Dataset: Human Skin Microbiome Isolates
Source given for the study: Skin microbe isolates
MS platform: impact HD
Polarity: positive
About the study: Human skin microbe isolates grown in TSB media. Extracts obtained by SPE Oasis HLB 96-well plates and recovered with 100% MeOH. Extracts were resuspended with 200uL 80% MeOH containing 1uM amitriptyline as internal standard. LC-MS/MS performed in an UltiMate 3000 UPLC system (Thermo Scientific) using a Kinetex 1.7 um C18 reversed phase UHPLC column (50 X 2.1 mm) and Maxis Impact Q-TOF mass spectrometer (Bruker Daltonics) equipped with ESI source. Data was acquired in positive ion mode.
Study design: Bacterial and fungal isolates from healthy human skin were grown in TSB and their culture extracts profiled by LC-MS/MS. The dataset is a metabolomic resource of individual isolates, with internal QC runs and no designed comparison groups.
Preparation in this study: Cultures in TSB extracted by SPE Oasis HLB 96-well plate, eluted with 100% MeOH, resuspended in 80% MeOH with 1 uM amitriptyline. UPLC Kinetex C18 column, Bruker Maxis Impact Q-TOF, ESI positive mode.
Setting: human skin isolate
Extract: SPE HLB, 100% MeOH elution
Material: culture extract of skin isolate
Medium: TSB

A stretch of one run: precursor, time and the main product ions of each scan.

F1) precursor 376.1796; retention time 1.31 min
70.032 40
116.044 34
120.055 8
129.076 14
136.051 100
137.055 17
155.059 8
233.113 97
234.115 15
279.121 27

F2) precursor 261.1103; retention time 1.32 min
70.032 20
91.024 22
107.021 100
113.044 14
120.054 13
136.051 65
154.051 37
155.059 32
175.066 14
197.111 16

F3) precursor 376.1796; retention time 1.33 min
70.032 45
86.066 10
116.044 34
120.054 9
129.077 11
136.052 92
233.112 100
234.116 14
261.110 10
279.121 20

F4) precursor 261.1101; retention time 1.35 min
70.032 19
91.024 18
107.021 100
113.044 16
119.023 11
136.051 60
154.051 34
155.059 24
188.088 9
197.110 11

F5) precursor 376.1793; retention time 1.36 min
70.032 42
86.065 9
116.043 35
129.077 7
136.052 100
137.055 7
233.112 89
234.116 14
261.109 10
279.121 20

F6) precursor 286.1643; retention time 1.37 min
70.032 100
84.049 30
86.065 36
110.044 28
129.077 43
130.039 18
145.052 21
146.037 20
183.036 49
183.130 63

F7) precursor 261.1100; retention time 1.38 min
70.032 20
91.024 18
107.021 100
113.045 16
119.023 14
120.055 14
136.051 71
154.052 42
155.059 29
197.110 16

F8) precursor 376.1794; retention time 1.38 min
70.032 40
86.065 8
116.044 34
129.076 9
136.051 94
137.055 7
233.112 100
234.116 17
261.110 9
279.121 16

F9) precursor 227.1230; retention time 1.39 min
86.029 91
86.065 25
114.065 42
116.044 32
134.072 25
136.088 25
137.083 34
170.048 22
199.125 25
227.123 100

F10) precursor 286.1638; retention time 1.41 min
70.032 100
84.049 20
86.065 29
110.044 26
129.077 21
130.976 15
145.052 15
177.035 17
183.036 43
183.129 83

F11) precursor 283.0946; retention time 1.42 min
70.032 100
84.050 29
86.066 43
110.043 41
120.054 46
127.061 26
129.077 16
164.961 25
183.037 20
183.130 58

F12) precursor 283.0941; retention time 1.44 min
70.032 100
86.066 38
110.045 23
112.059 12
120.054 47
127.063 13
129.078 25
183.035 28
183.129 54
283.094 15

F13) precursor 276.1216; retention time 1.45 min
84.014 12
103.026 4
110.043 3
115.024 5
120.055 100
121.059 9
129.077 3
130.040 3
186.072 9
231.097 14

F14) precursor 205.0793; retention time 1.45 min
91.024 23
103.025 24
114.016 18
117.031 7
118.039 14
120.054 100
130.041 17
131.026 13
132.057 25
146.036 9

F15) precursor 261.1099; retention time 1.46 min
98.031 15
107.021 100
113.044 17
119.023 15
120.054 18
136.051 86
154.051 42
155.059 30
170.048 16
261.109 14

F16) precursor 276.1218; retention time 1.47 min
84.014 13
91.024 4
103.026 6
110.044 4
120.054 100
121.058 5
130.040 7
146.037 5
186.072 12
231.096 20

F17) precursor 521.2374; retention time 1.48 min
70.032 3
107.022 3
136.051 14
155.059 7
197.110 3
233.113 5
261.110 100
262.113 20
263.116 2
264.118 2

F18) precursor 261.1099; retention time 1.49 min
98.031 17
107.021 100
113.044 15
119.023 15
120.055 16
136.051 94
154.051 46
155.059 30
170.048 16
261.109 14

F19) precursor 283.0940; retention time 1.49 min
70.032 100
86.065 41
110.044 28
115.059 28
120.055 31
129.079 13
143.094 13
183.037 22
183.130 60
283.095 13

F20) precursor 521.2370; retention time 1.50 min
70.032 2
107.021 3
136.051 15
155.059 7
197.111 3
233.112 5
261.110 100
262.113 20
264.117 2

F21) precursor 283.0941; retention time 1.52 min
70.032 100
84.050 13
86.066 36
110.044 16
120.055 22
127.059 14
143.094 16
183.035 13
183.129 40
283.097 21

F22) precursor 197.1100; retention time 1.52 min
70.032 40
72.048 11
98.031 8
100.047 14
107.021 12
124.086 44
153.044 18
154.051 100
169.112 35
197.111 52

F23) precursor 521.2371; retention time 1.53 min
70.032 2
107.022 3
136.051 14
155.059 6
197.111 3
233.113 6
261.110 100
262.113 18
263.115 2

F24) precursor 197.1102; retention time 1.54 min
70.032 37
72.048 10
98.031 9
100.047 16
124.086 40
141.115 12
153.043 14
154.051 100
169.112 29
197.110 43

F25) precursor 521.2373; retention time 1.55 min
70.032 3
107.021 3
136.051 15
155.059 8
197.110 3
233.113 7
261.110 100
262.113 19

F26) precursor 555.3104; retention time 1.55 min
127.061 31
136.051 31
147.054 27
155.059 55
183.129 35
248.109 53
280.085 30
296.089 30
458.255 29
555.310 100

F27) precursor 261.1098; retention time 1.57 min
70.032 12
98.031 12
107.021 100
113.044 16
119.023 15
120.055 12
136.052 81
154.051 43
155.059 28
261.109 13

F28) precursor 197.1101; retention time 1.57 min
70.032 38
72.047 14
98.031 10
100.047 14
124.086 40
141.115 13
153.044 16
154.051 100
169.113 27
197.110 45

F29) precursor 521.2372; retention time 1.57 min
70.032 2
107.021 3
136.052 14
155.059 7
197.110 3
233.113 5
261.110 100
262.113 20
264.119 2

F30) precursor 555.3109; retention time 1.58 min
127.061 31
147.054 23
155.059 51
183.130 37
211.126 23
248.110 50
286.128 25
296.088 36
458.256 26
555.311 100

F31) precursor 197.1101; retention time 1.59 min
70.032 45
72.048 14
98.031 15
100.047 15
124.086 41
141.115 12
153.043 14
154.051 100
169.113 28
197.110 45

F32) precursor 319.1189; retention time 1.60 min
182.064 29
195.073 11
211.069 100
212.073 13
223.070 7
241.082 14
247.072 9
265.084 9
301.108 13
319.118 18

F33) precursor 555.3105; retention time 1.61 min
127.062 27
147.053 23
155.060 48
183.130 42
189.068 24
211.126 36
248.109 45
296.089 37
458.255 27
555.311 100

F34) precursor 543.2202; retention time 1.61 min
155.058 4
183.129 6
211.127 4
283.094 100
284.097 19
286.165 5
317.070 5
335.083 11
345.067 4
363.079 7

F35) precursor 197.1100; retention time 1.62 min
70.032 43
72.048 14
98.031 21
100.047 12
124.086 45
141.115 15
153.043 18
154.051 100
169.113 34
197.110 46

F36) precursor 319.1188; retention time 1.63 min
182.064 34
195.074 11
209.053 7
211.069 100
212.073 14
241.082 17
247.072 11
265.083 7
301.107 15
319.118 20

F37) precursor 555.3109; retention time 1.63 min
147.054 20
155.059 47
183.130 36
211.126 26
248.109 47
280.083 20
296.090 47
312.182 20
458.256 27
555.310 100

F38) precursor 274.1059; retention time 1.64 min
103.026 5
120.054 14
130.040 100
131.043 11
132.055 2
146.037 8
157.055 3
188.052 3
215.064 3

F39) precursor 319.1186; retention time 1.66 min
182.064 35
195.074 11
209.053 7
211.069 100
212.072 14
241.082 18
247.072 11
265.084 8
301.107 14
319.119 18

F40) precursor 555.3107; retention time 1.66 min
127.061 29
147.054 25
155.059 52
183.129 40
189.068 27
211.127 30
248.110 46
296.090 48
458.257 32
555.312 100

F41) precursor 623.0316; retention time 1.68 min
331.945 12
393.964 22
413.971 12
415.966 12
455.982 18
475.990 20
477.986 35
540.004 100
558.015 31
623.032 96

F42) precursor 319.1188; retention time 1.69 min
182.065 37
183.069 6
195.073 10
211.069 100
212.073 14
241.082 18
247.071 11
265.082 10
301.107 17
319.118 20

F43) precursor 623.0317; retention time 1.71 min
331.944 10
393.964 21
413.971 15
415.966 12
455.982 18
475.989 18
477.985 35
540.003 100
558.016 29
623.031 93

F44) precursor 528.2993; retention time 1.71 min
70.032 15
155.060 22
183.129 100
184.133 15
199.091 17
211.127 58
217.101 95
267.064 27
312.180 42
318.155 33

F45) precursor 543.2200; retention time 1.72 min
155.057 4
244.114 4
283.093 100
284.096 19
299.058 3
317.071 6
335.082 19
336.086 4
345.065 5
363.077 8

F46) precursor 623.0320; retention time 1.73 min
331.944 13
393.963 21
413.971 13
415.968 12
455.983 21
475.990 20
477.985 37
540.004 100
558.015 32
623.032 100

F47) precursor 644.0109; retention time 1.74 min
127.061 46
129.077 56
155.059 64
189.068 67
261.109 93
285.144 51
286.126 100
383.124 46
642.336 49
644.009 81

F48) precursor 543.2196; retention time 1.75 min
155.059 4
197.109 3
261.110 4
283.093 100
284.095 18
299.058 5
317.070 9
335.082 18
345.066 5
363.077 10

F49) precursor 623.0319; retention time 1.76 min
331.944 12
393.965 19
413.971 13
415.968 14
455.982 18
475.989 21
477.986 35
540.004 100
558.015 32
623.031 98

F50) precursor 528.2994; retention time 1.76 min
70.032 15
155.059 14
171.092 16
183.130 94
199.089 20
211.127 76
217.101 100
267.064 20
312.181 47
318.155 41

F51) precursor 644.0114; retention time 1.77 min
127.061 62
155.060 69
189.072 52
261.111 100
272.080 44
285.144 56
286.128 82
343.151 50
383.123 67
644.006 76

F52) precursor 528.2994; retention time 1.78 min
70.032 23
155.060 13
171.092 15
183.130 100
199.089 16
211.127 58
217.102 86
267.064 20
312.181 38
318.154 31

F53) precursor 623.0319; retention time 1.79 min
331.944 12
393.964 22
413.972 14
415.965 13
455.983 20
475.989 20
477.985 37
540.004 100
558.015 31
623.032 94

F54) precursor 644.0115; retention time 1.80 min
115.060 57
129.077 35
155.059 52
189.068 48
261.109 100
272.082 33
286.128 99
371.219 30
383.127 36
644.011 81

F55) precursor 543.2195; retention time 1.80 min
129.079 4
197.110 6
244.113 4
283.093 100
284.096 19
299.060 3
317.071 10
335.082 22
345.067 7
363.078 10

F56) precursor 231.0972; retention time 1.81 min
130.040 17
143.049 44
144.055 10
146.037 9
154.043 15
156.058 10
157.065 9
158.074 100
159.077 7
168.060 29

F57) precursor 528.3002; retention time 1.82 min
70.032 18
155.059 14
183.129 100
199.089 18
211.127 66
217.101 93
218.105 14
267.065 14
312.181 48
318.155 32

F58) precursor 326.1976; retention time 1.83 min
70.032 34
98.031 9
107.022 9
110.043 5
136.052 17
183.130 13
211.128 8
229.139 100
230.143 10
326.198 12

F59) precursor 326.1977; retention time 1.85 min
70.032 35
98.031 11
107.021 7
126.030 4
136.051 13
183.130 11
211.127 7
229.139 100
230.142 8
326.198 9

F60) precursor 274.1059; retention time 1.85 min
118.039 4
120.054 12
130.040 100
131.044 9
132.055 4
146.037 12
157.055 5
158.038 6
170.039 3
188.052 6

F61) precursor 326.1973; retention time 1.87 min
70.032 28
98.031 8
107.022 6
136.052 11
183.130 15
195.094 4
211.128 6
229.138 100
230.142 9
326.196 12

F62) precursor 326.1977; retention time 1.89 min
70.032 38
98.031 9
107.021 7
110.043 4
126.029 4
136.052 11
183.130 15
229.139 100
230.142 9
326.196 11

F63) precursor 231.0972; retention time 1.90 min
130.040 22
143.050 41
144.056 10
146.037 9
154.043 13
156.058 9
157.066 12
158.075 100
159.078 8
168.060 32

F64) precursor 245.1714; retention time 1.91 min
69.036 8
84.051 11
86.065 100
87.067 8
120.054 20
125.046 32
130.040 62
130.975 7
147.091 8
181.077 49

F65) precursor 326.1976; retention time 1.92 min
70.032 41
86.065 5
98.031 8
107.021 5
126.029 4
136.051 9
183.129 15
229.139 100
230.142 8
326.197 11

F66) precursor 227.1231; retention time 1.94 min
86.030 25
125.045 51
137.083 100
143.049 33
149.084 44
158.074 46
163.101 39
181.078 25
191.098 28
227.123 61

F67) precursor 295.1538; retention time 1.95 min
91.024 18
110.043 3
118.038 3
119.023 18
120.054 3
136.051 100
137.056 8
175.065 3
203.100 3
231.097 11

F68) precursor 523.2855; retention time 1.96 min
136.052 69
183.129 100
210.106 56
211.127 62
217.102 74
238.103 77
261.110 49
420.256 60
495.288 59
523.286 83

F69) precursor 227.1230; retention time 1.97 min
86.029 50
114.028 32
125.045 79
137.083 100
143.050 42
149.084 45
158.074 55
163.101 36
181.077 46
227.123 96

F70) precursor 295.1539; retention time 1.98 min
91.024 22
92.028 2
119.023 20
136.051 100
137.055 9
231.097 7

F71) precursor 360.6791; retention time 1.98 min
70.032 34
84.050 23
86.066 19
110.044 90
116.043 52
129.077 100
156.054 21
176.097 20
197.111 28
226.103 26

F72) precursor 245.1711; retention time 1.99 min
69.036 14
70.033 16
84.014 20
84.050 11
86.066 82
120.055 23
125.045 31
130.040 100
181.077 54
185.054 11

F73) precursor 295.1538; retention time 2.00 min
91.024 18
119.023 22
136.051 100
137.055 9
231.097 4

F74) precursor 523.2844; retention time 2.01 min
136.051 100
183.129 49
210.107 21
211.127 26
217.102 30
238.104 26
295.154 41
420.255 25
495.290 26
523.285 35

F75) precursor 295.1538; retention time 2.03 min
86.066 3
91.024 19
118.039 2
119.023 24
120.026 2
136.051 100
137.055 9
231.097 5

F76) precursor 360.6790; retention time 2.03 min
70.032 43
84.050 24
86.066 22
110.044 100
116.044 86
120.054 22
129.077 92
226.104 28
235.102 20
289.146 28

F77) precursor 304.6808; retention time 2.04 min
70.032 62
84.050 26
86.066 19
127.061 67
129.077 45
130.062 23
147.089 43
155.059 94
183.130 37
244.150 100

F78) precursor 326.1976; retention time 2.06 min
70.032 33
98.031 7
107.021 4
116.044 4
126.030 4
136.051 8
183.130 15
229.139 100
230.142 9
326.197 10

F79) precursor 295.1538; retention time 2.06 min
91.024 17
92.028 2
118.038 2
119.023 18
121.038 2
136.051 100
137.055 6
231.097 6

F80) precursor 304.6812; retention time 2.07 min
70.032 60
84.050 26
127.061 60
129.077 35
130.061 27
147.090 55
155.059 96
183.130 44
226.138 18
244.150 100

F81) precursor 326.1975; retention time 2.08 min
70.032 47
98.031 8
107.021 5
116.044 4
126.030 4
136.051 8
183.129 17
229.139 100
230.142 11
326.196 10

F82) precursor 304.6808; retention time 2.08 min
70.032 58
84.050 20
127.061 44
129.077 35
130.062 20
147.089 44
155.059 100
183.130 48
226.138 20
244.150 95

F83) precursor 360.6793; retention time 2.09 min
70.032 27
84.049 22
86.066 20
110.044 81
116.044 65
129.077 100
156.054 16
176.098 24
226.103 16
251.136 14

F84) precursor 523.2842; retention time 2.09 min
136.051 100
183.130 55
211.127 34
217.102 37
238.104 27
295.154 51
312.181 17
420.256 21
495.290 28
523.284 28

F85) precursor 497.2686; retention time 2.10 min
70.032 27
127.061 56
155.059 100
169.112 20
189.068 20
212.122 22
230.098 55
244.115 27
301.141 21
497.267 26

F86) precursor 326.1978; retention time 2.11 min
70.032 44
86.066 5
98.031 7
107.022 4
126.030 4
136.051 8
183.130 20
229.139 100
230.141 9
326.197 10

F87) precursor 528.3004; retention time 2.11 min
70.032 15
183.130 92
199.090 18
211.127 64
215.122 14
217.102 100
218.105 14
312.181 41
318.156 37
528.299 12

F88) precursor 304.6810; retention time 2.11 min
70.032 57
84.050 18
127.061 52
129.077 34
130.061 22
147.089 38
155.059 94
183.129 35
226.139 16
244.151 100

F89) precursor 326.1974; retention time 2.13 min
70.032 45
98.031 7
107.021 6
116.044 7
126.030 5
136.052 10
183.130 22
229.139 100
230.142 9
326.196 10

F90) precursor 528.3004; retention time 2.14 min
70.032 15
171.092 15
183.129 98
199.090 17
211.127 70
212.130 12
217.102 100
218.105 13
312.181 47
318.156 39

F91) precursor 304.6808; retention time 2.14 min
70.032 51
84.050 19
127.062 52
129.077 29
130.061 17
147.090 34
155.059 100
183.130 39
226.139 14
244.151 91

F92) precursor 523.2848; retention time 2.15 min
136.051 100
183.130 52
211.127 28
217.101 41
238.104 22
295.154 52
312.181 16
420.255 21
495.289 23
523.285 23

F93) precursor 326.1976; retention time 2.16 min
70.032 51
86.066 6
98.031 8
107.021 6
116.044 8
136.052 9
183.130 30
229.139 100
230.142 10
326.198 10

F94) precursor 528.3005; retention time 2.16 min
70.032 13
171.092 14
183.130 100
199.090 18
211.127 70
215.123 13
217.102 100
218.105 13
312.181 47
318.156 36

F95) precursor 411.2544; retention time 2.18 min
70.032 13
86.066 6
116.044 15
129.077 6
136.051 7
171.128 12
213.106 100
214.109 13
227.123 39
228.126 7

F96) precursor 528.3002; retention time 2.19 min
70.032 19
171.092 13
183.130 100
184.133 14
199.090 15
211.127 63
215.122 12
217.102 96
312.181 42
318.156 35

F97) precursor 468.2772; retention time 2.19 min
86.066 24
129.077 43
130.061 28
147.090 48
181.077 100
197.110 38
209.075 61
225.107 26
227.123 27
468.277 99

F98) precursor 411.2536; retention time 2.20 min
70.032 18
86.066 5
116.044 20
120.055 5
129.078 9
136.052 6
171.129 12
213.106 100
214.110 13
227.124 34

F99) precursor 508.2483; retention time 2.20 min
70.032 12
86.066 11
110.044 100
129.077 14
155.059 21
209.085 11
227.098 48
391.202 31
419.198 18
508.249 48

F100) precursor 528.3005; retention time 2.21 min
70.032 19
171.092 14
183.130 100
184.133 13
199.089 19
211.127 66
215.122 12
217.102 95
312.181 40
318.155 36

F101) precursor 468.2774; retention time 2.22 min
86.066 17
129.077 43
130.061 31
147.090 45
181.078 91
197.110 20
209.075 55
227.123 18
260.183 18
468.277 100

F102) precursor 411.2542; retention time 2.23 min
70.032 16
86.030 5
116.044 19
120.054 5
129.077 8
171.129 10
213.106 100
214.109 14
227.123 34
228.125 6

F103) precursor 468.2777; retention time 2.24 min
70.032 26
84.050 19
86.066 23
129.077 49
130.061 33
147.090 44
155.060 18
181.078 100
209.075 62
468.278 98

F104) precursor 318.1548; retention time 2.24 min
70.032 19
84.050 22
129.077 31
136.052 27
147.090 17
159.091 100
227.101 35
244.151 35
255.098 22
300.160 61

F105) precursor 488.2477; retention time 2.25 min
70.032 28
120.054 51
129.077 22
147.053 31
217.117 50
244.115 100
245.114 36
259.101 25
341.173 74
342.175 23

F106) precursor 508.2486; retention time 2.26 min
86.066 16
110.044 100
127.061 15
129.077 14
155.060 20
171.056 16
227.098 57
391.201 34
419.197 17
508.248 51

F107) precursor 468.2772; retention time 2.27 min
70.032 19
86.066 22
127.061 19
129.077 47
130.061 29
147.090 48
155.060 22
181.077 94
209.075 59
468.278 100

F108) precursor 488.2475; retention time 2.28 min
70.032 33
120.055 54
129.078 27
147.053 44
171.056 22
217.116 54
244.114 100
245.115 41
341.172 75
342.175 29

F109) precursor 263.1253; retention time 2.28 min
70.032 8
103.026 15
110.044 3
116.044 25
120.055 100
121.058 7
129.077 2
146.073 24
147.078 2
192.083 8

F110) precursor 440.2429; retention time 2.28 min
70.032 64
127.061 65
129.077 41
155.059 78
169.113 100
187.089 82
197.110 30
229.139 52
244.114 80
440.244 25

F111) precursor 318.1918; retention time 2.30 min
72.048 12
86.065 5
87.024 4
114.065 18
120.055 4
129.078 4
159.091 100
160.094 5
187.088 4
300.160 6

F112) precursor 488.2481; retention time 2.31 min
70.032 37
120.055 54
129.077 24
147.053 62
183.130 52
217.116 53
244.114 100
245.115 42
341.173 82
342.176 42

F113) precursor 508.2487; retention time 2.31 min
86.065 13
110.044 100
155.059 15
171.056 10
209.086 12
227.098 61
391.202 37
392.204 9
419.197 22
508.248 53

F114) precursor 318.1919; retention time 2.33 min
70.032 3
72.048 12
86.066 6
87.025 4
114.065 15
129.077 3
159.091 100
160.094 6
173.108 3
187.087 3

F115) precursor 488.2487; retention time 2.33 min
70.032 37
120.055 58
147.053 72
183.130 63
217.117 46
244.114 100
245.115 36
341.173 69
342.176 47
357.205 34

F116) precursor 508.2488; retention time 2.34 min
70.032 12
110.044 100
127.061 13
129.077 12
155.060 19
171.056 12
227.098 53
391.203 32
419.198 20
508.248 48

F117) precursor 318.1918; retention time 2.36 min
70.032 3
72.048 12
86.065 6
87.025 4
114.064 17
129.077 3
159.091 100
160.094 7
173.107 3
187.089 3

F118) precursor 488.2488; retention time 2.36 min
70.032 38
120.055 54
147.053 77
183.130 71
217.117 46
244.115 100
245.115 37
341.173 70
342.176 47
488.249 33
